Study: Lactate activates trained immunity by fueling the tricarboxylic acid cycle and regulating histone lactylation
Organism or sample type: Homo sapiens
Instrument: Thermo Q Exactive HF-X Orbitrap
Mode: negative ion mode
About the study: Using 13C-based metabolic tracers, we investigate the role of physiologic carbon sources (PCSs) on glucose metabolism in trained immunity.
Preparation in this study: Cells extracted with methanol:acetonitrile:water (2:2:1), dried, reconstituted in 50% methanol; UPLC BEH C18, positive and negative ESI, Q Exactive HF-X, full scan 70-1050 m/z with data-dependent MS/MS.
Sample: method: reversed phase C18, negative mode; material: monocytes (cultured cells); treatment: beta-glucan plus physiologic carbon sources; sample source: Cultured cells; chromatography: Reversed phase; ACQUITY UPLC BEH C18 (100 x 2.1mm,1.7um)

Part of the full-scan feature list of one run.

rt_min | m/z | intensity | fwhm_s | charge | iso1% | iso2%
1.11 | 441.0883 | 1.5e4 | 11 | - | - | -
1.11 | 151.0466 | 1.4e4 | 9 | - | - | -
1.11 | 270.9846 | 1.2e4 | 10 | - | - | -
1.11 | 212.0483 | 1.1e4 | 5 | - | - | -
1.12 | 150.0184 | 3.0e4 | 15 | - | - | -
1.12 | 151.0109 | 3.0e4 | 4 | - | - | -
1.12 | 151.0401 | 3.0e4 | 9 | - | - | -
1.12 | 197.0316 | 2.9e4 | 11 | - | - | -
1.12 | 183.0159 | 2.2e4 | 8 | - | - | -
1.12 | 151.0451 | 1.0e4 | 9 | - | - | -
1.12 | 151.1606 | 9.7e3 | 8 | - | - | -
1.14 | 131.0908 | 1.7e5 | 3 | - | - | -
1.14 | 214.0217 | 7.0e4 | 14 | - | - | -
1.14 | 124.0404 | 6.5e4 | 29 | - | - | -
1.16 | 96.9696 | 1.7e5 | 3 | - | - | -
1.16 | 181.0506 | 1.5e5 | 9 | 1 | 9 | -
1.17 | 202.0179 | 6.9e4 | 9 | - | - | -
1.17 | 395.0953 | 2.7e4 | 14 | - | - | -
1.17 | 132.0917 | 1.2e4 | 12 | - | - | -
1.17 | 135.0451 | 9.8e3 | 16 | - | - | -
1.17 | 152.0350 | 9.6e3 | 4 | - | - | -
1.18 | 218.0972 | 1.3e4 | 9 | - | - | -
1.20 | 126.0033 | 1.6e4 | 6 | - | - | -
1.20 | 327.0234 | 1.0e4 | 7 | - | - | -
1.20 | 260.0448 | 9.7e3 | 12 | - | - | -
1.21 | 96.9696 | 1.6e5 | 2 | - | - | -
1.21 | 200.0564 | 3.1e4 | 7 | - | - | -
1.21 | 110.0248 | 2.5e4 | 9 | - | - | -
1.21 | 478.1130 | 2.3e4 | 6 | 1 | 21 | -
1.21 | 341.0389 | 1.4e4 | 7 | - | - | -
1.22 | 289.0674 | 1.5e5 | 7 | 1 | 11 | -
1.22 | 464.0975 | 8.3e4 | 6 | 1 | 21 | -
1.22 | 134.1096 | 6.3e4 | 13 | 1 | 7 | -
1.22 | 101.0246 | 4.9e4 | 4 | - | - | -
1.22 | 140.9862 | 4.5e4 | 31 | - | - | -
1.22 | 368.0767 | 3.7e4 | 8 | - | - | -
1.23 | 454.1132 | 6.1e4 | 9 | 1 | 19 | 7
1.23 | 462.1724 | 5.9e4 | 8 | 1 | 19 | -
1.25 | 145.0507 | 1.0e5 | 3 | - | - | -
1.25 | 519.1277 | 1.3e4 | 7 | - | - | -
1.25 | 267.0651 | 1.1e4 | 10 | - | - | -
1.26 | 96.9696 | 1.5e5 | 5 | - | - | -
1.27 | 276.0172 | 1.9e4 | 13 | - | - | -
1.27 | 130.0905 | 1.5e4 | 8 | - | - | -
1.27 | 439.1390 | 1.1e4 | 5 | - | - | -
1.28 | 111.0200 | 9.8e4 | 6 | - | - | -
1.28 | 281.0987 | 8.7e4 | 21 | - | - | -
1.29 | 174.9561 | 2.4e5 | 4 | - | - | -
1.29 | 151.0225 | 1.1e4 | 3 | - | - | -
1.31 | 75.0087 | 1.5e5 | 27 | - | - | -
1.31 | 258.1343 | 4.3e4 | 24 | - | - | -
1.31 | 206.0128 | 3.3e4 | 8 | 1 | 8 | -
1.31 | 218.0969 | 1.8e4 | 5 | - | - | -
1.31 | 351.0347 | 1.1e4 | 39 | - | - | -
1.33 | 268.0493 | 8.7e4 | 9 | 1 | 9 | 5
1.33 | 122.0248 | 7.0e4 | 28 | - | - | -
1.33 | 88.9880 | 6.4e4 | 23 | - | - | -
1.33 | 267.0647 | 1.6e4 | 8 | - | - | -
1.33 | 174.9561 | 2.4e5 | 2 | - | - | -
1.35 | 167.0562 | 1.5e4 | 6 | - | - | -
1.37 | 208.0648 | 1.0e4 | 12 | - | - | -
1.38 | 218.0970 | 2.1e4 | 5 | - | - | -
1.39 | 96.9696 | 1.2e5 | 5 | - | - | -
1.39 | 231.1348 | 1.3e4 | 10 | - | - | -
1.39 | 122.9757 | 1.1e4 | 67 | - | - | -
1.40 | 267.0814 | 1.3e4 | 7 | - | - | -
1.41 | 174.9562 | 2.6e5 | 5 | - | - | -
1.41 | 212.0483 | 1.0e4 | 19 | - | - | -
1.42 | 321.0806 | 2.7e4 | 13 | - | - | -
1.42 | 218.1113 | 1.0e4 | 10 | - | - | -
1.42 | 316.0801 | 9.6e3 | 12 | - | - | -
1.43 | 75.0087 | 1.4e5 | 4 | 1 | 3 | -
1.43 | 322.0769 | 1.2e5 | 12 | - | - | -
1.43 | 190.9285 | 7.8e4 | 90 | - | - | -
1.43 | 219.1005 | 1.5e4 | 14 | - | - | -
1.44 | 445.1995 | 1.8e4 | 7 | - | - | -
1.45 | 174.9562 | 2.5e5 | 2 | - | - | -
1.45 | 437.2138 | 1.5e5 | 7 | 1 | 20 | -
1.45 | 102.9488 | 3.5e4 | 75 | - | - | -
1.45 | 245.0863 | 1.1e4 | 13 | - | - | -
1.46 | 96.9696 | 1.2e5 | 8 | - | - | -
1.46 | 88.0404 | 1.1e5 | 17 | - | - | -
1.46 | 429.1546 | 7.1e4 | 9 | 1 | 17 | -
1.46 | 254.0798 | 6.9e4 | 13 | 1 | 9 | 32
1.46 | 486.1836 | 4.2e4 | 11 | 1 | 22 | -
1.46 | 392.0684 | 1.8e4 | 11 | - | - | -
1.46 | 494.1693 | 1.2e4 | 10 | - | - | -
1.47 | 140.9862 | 4.9e4 | 35 | - | - | -
1.47 | 400.0542 | 1.8e4 | 11 | - | - | -
1.47 | 282.1020 | 9.8e3 | 22 | - | - | -
1.47 | 323.0807 | 9.5e3 | 10 | - | - | -
1.47 | 135.0314 | 6.2e4 | 4 | - | - | -
1.48 | 267.0647 | 1.7e4 | 10 | - | - | -
1.49 | 218.0974 | 1.7e4 | 4 | - | - | -
1.52 | 146.9388 | 1.3e5 | 53 | - | - | -
1.52 | 160.8421 | 5.2e4 | 4 | - | - | -
1.52 | 162.8392 | 5.2e4 | 4 | - | - | -
1.52 | 164.8362 | 1.5e4 | 4 | - | - | -
1.52 | 210.0384 | 1.0e4 | 8 | - | - | -
1.53 | 88.0404 | 7.4e4 | 31 | - | - | -
